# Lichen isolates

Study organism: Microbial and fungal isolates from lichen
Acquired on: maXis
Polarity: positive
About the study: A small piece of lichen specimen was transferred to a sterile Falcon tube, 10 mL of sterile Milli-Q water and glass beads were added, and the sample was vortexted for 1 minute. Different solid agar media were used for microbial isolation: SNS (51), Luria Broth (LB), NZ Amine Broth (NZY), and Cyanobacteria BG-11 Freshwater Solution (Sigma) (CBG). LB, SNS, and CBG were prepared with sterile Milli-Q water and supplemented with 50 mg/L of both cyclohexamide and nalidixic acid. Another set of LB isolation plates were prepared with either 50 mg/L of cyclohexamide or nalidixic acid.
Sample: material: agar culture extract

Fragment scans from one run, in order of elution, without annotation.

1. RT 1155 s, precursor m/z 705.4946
249.0732/216|272.9395/235|273.1106/235|279.2064/295|315.2265/331|383.0879/249|410.2260/244|563.5031/999|
564.5013/414|577.1914/226|611.6368/276|687.6031/359|703.4619/451|703.5427/286

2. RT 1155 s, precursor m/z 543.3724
195.0416/421|201.1287/486|273.0843/412|283.2653/568|345.1694/467|350.2653/477|445.3800/477|450.2701/467|
457.4233/504|510.5215/458|532.9702/467|541.1187/504|541.2872/458|541.3678/999

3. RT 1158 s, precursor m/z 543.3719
119.0842/450|132.0539/548|197.1148/500|225.1827/470|250.1828/500|265.0912/470|332.8920/666|461.3087/519|
498.2724/480|500.3539/470|540.3575/999|540.4231/480|541.1169/940|541.3520/646

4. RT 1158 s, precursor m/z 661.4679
186.1281/407|215.1392/389|235.1662/323|276.1082/311|326.2148/371|381.3982/383|442.2761/311|455.2985/562|
523.4686/999|576.1769/335|657.9034/371|658.9504/335|659.4786/431|659.5536/371

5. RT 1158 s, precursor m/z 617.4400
52.9665/385|121.8630/385|146.1147/403|217.1057/751|252.8438/495|257.2238/440|315.1976/458|365.1787/467|
469.2899/605|536.9327/477|573.7286/513|598.4561/394|613.8872/531|615.4774/999

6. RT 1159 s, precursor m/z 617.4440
181.9590/542|217.1055/855|218.1037/518|223.0640/626|234.8295/626|240.9539/650|253.0304/529|333.2697/626|
425.3052/529|531.5316/614|612.6450/542|614.3902/554|615.3904/529|615.5699/999

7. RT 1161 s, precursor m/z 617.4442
173.0823/585|217.1047/682|263.2565/536|281.8531/706|290.1807/731|411.2018/548|436.7062/548|479.3995/536|
516.8591/585|563.1943/560|614.4799/901|615.4509/658|615.4927/841|615.5795/999

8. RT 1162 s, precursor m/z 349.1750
86.9638/585|90.9149/514|108.8473/542|121.1037/657|149.1209/557|153.1089/657|173.8416/542|175.1378/685|
191.0868/813|265.1143/628|272.8671/785|334.2594/557|347.1065/528|347.1745/999

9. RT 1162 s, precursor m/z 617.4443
137.1338/537|173.0814/601|271.2420/591|281.2520/430|302.8961/644|415.2358/548|456.3139/462|489.0616/451|
527.4312/505|531.9411/483|570.5873/441|579.6324/472|614.4488/472|615.4758/999

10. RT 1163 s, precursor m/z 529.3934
53.9825/763|105.0029/890|211.0023/835|251.1096/872|269.2624/781|279.1098/763|288.9547/726|365.1108/999|
377.2200/744|399.4254/781|419.2812/872|459.3535/835|514.4457/890|527.3826/853

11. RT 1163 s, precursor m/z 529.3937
118.0920/471|139.1135/528|146.1154/505|147.1253/494|184.8928/471|217.0958/999|359.3126/494|414.1469/483|
417.2310/539|481.2771/528|506.7567/561|526.2864/528|526.4302/494|527.4194/483

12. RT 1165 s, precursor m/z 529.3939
177.1244/775|203.1100/655|277.9081/793|337.1485/861|358.8597/723|371.1647/689|413.7255/948|442.2906/999|
443.3291/689|450.8795/775|487.9851/844|488.2181/741|526.3476/775|527.4207/689

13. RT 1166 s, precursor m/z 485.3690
80.1107/671|155.1478/593|212.9501/593|243.0478/593|285.1951/656|387.2172/624|395.1336/577|441.3009/999|
454.3301/609|467.3834/671|482.2724/811|482.8102/687|483.2938/858|483.3658/577

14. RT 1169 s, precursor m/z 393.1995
149.0141/800|221.8832/909|244.0946/981|265.2022/963|279.2034/927|320.3147/999|335.1156/909|341.9233/800|
348.1641/781|348.2198/781|375.3442/836|382.3796/945|389.3467/818|391.2100/981

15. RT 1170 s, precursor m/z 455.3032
95.0840/564|118.1223/564|126.0741/717|132.9986/634|141.0593/576|223.0978/646|305.2432/693|315.1708/611|
371.1629/740|396.3735/623|437.8065/576|452.3035/999|452.3559/576|453.2793/599

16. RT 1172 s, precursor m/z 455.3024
146.1104/638|171.0050/602|228.0209/590|238.8984/578|246.1015/602|279.1869/650|304.9717/566|395.2247/698|
405.4314/578|413.2645/686|416.2147/782|452.4824/999|452.8085/746|453.4016/734

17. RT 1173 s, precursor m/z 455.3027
123.0900/642|129.9899/595|173.0760/595|178.9220/583|217.0998/523|315.1731/642|333.7899/595|346.8387/523|
349.1790/606|362.0402/820|413.2676/714|453.3027/880|453.4350/999|453.7734/666

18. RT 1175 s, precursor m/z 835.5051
146.1157/90|171.1517/151|173.0783/999|174.0797/118|265.9719/101|363.2628/107|465.4205/97|525.2854/92|
565.2965/101|576.8306/94|723.6566/90|749.4841/92|817.2177/115|822.4380/92

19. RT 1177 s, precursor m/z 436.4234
99.0599/522|149.0250/999|150.0345/601|151.0332/579|172.2140/568|188.9888/568|240.2362/545|336.3422/545|
339.3452/568|340.3439/534|359.1887/670|421.3630/545|422.8039/613|433.4455/534

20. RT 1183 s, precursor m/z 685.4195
154.1725/278|164.0078/304|246.8764/293|265.9634/273|268.1373/304|305.8690/325|324.9624/278|545.4681/325|
547.4717/428|606.7005/304|615.4970/999|665.4707/361|683.4576/458|683.6215/304

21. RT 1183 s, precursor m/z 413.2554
189.1989/754|217.1091/999|250.9397/868|251.2898/811|262.8478/754|345.1032/735|349.1118/735|371.1420/754|
372.1697/924|378.4355/716|394.2083/773|396.7495/924|408.1530/754|411.3141/849

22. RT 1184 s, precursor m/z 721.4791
118.1178/99|217.1090/110|495.2675/140|496.3167/112|498.8874/131|500.5247/97|551.3218/131|599.4810/108|
663.4578/150|664.4581/165|685.4332/999|686.4338/351|718.9448/99|719.4597/248

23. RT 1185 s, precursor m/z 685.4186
164.0081/571|215.1308/623|305.1519/584|393.8599/934|447.9036/623|482.2234/662|491.1016/649|597.3981/571|
603.4290/649|615.4845/636|616.5001/830|683.4354/765|683.5413/999|683.6376/610

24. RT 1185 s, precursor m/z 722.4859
145.1038/53|177.8348/50|301.1320/75|465.2335/58|495.2610/105|511.8352/52|608.0386/61|663.4520/87|
664.4537/51|665.4501/69|670.4408/54|685.4359/999|686.4369/379|719.4745/118

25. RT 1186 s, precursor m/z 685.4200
164.0019/745|177.0657/999|217.1056/731|264.9261/701|268.1561/701|325.2773/835|360.9275/701|371.1403/701|
393.8911/731|545.4619/671|613.8629/716|618.0122/701|683.4797/939|683.5578/969

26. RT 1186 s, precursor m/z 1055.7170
226.9544/67|282.1738/70|362.9344/83|393.2934/593|394.2997/294|397.2935/142|486.8275/77|554.9112/69|
591.4835/115|644.3433/88|664.5008/76|685.4330/999|686.4435/594|687.4465/342

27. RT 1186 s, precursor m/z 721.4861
226.9499/100|244.1530/69|430.9093/93|495.2590/136|495.4465/72|496.2560/74|520.0220/77|663.4520/170|
665.4485/67|683.5578/61|685.4350/999|719.4996/110|719.5695/61|721.4785/284

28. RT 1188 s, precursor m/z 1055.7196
120.9906/42|178.8986/34|216.9246/37|282.1782/35|296.1214/35|393.2959/999|394.2986/158|395.3007/114|
466.2184/41|514.8354/40|685.4355/895|686.4385/427|687.4401/100|764.4407/36

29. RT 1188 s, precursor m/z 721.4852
188.9555/103|315.1247/108|343.2315/99|388.9427/116|394.2245/101|434.9457/101|495.2633/194|551.3387/134|
563.5039/110|662.9445/118|685.4396/999|686.4594/151|719.4620/207|721.4864/180

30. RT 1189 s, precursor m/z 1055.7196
265.9525/36|393.2975/724|394.3014/189|395.3024/61|592.9368/32|685.4345/999|686.4405/378|686.7559/35|
687.4464/130|688.4425/65|787.9318/35

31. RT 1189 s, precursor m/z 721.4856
211.2088/98|235.0326/94|351.2212/102|353.1262/91|353.1636/87|388.2532/89|607.3967/127|663.4539/280|
664.4669/159|678.2128/96|685.4403/999|686.4460/111|717.4850/102|719.4582/170

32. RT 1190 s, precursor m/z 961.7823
226.9526/211|233.1779/108|243.9465/94|265.9518/94|300.9666/108|329.2546/124|393.2958/999|393.3645/122|
408.1303/114|473.8402/114|589.4879/102|591.4984/271|631.5198/112|685.4390/170

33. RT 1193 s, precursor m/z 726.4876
158.0542/37|226.9505/83|352.2981/37|466.8834/34|588.8983/34|589.5114/37|591.4915/83|663.4875/44|
677.3436/36|685.4327/999|686.4377/483|686.5536/35|687.4417/210|722.4707/60

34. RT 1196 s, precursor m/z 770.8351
124.1589/98|158.9643/297|226.9509/999|227.9572/119|362.9250/538|430.9116/507|498.8939/349|564.5049/120|
566.8841/218|585.4682/128|631.5194/133|634.8757/106|768.5439/172|770.8397/149

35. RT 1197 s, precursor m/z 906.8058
158.9626/136|162.0781/113|226.9494/999|227.9513/257|294.9337/219|304.1199/127|312.0642/117|362.9265/313|
430.9116/184|566.8892/127|634.8848/209|702.8612/263|736.4596/132|770.8539/332

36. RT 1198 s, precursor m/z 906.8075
158.9648/190|226.9515/999|294.9414/94|362.9247/213|430.9134/149|447.9046/98|498.9104/147|566.8882/164|
567.8837/81|575.4894/71|634.4507/113|634.8780/362|702.8558/109|770.8512/214

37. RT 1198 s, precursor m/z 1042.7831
158.9629/237|226.9522/999|293.1421/107|362.9269/479|430.9162/562|498.8993/143|560.5442/95|566.8935/100|
634.8919/97|702.8862/97|839.3312/99|906.8304/164|974.7913/100|1008.8080/102

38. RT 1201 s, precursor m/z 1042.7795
158.9620/182|226.9489/999|294.9344/135|362.9237/430|430.9112/443|431.9174/117|498.9024/157|685.4323/164|
770.8546/218|771.8614/120|838.8415/151|906.8104/182|908.8237/110|974.8218/164

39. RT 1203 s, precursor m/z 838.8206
158.8963/157|173.0026/34|226.8549/999|294.8157/75|362.7716/236|430.7294/199|498.6879/75|566.6503/251|
567.6438/50|634.6096/118|702.5620/155|770.5217/88

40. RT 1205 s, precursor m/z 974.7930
158.8969/122|218.8147/103|226.8559/999|294.8192/133|311.0578/97|362.7758/377|430.7317/559|498.6855/162|
566.6449/133|634.6105/133|702.5674/160|770.5180/103|838.4738/417|906.4668/137
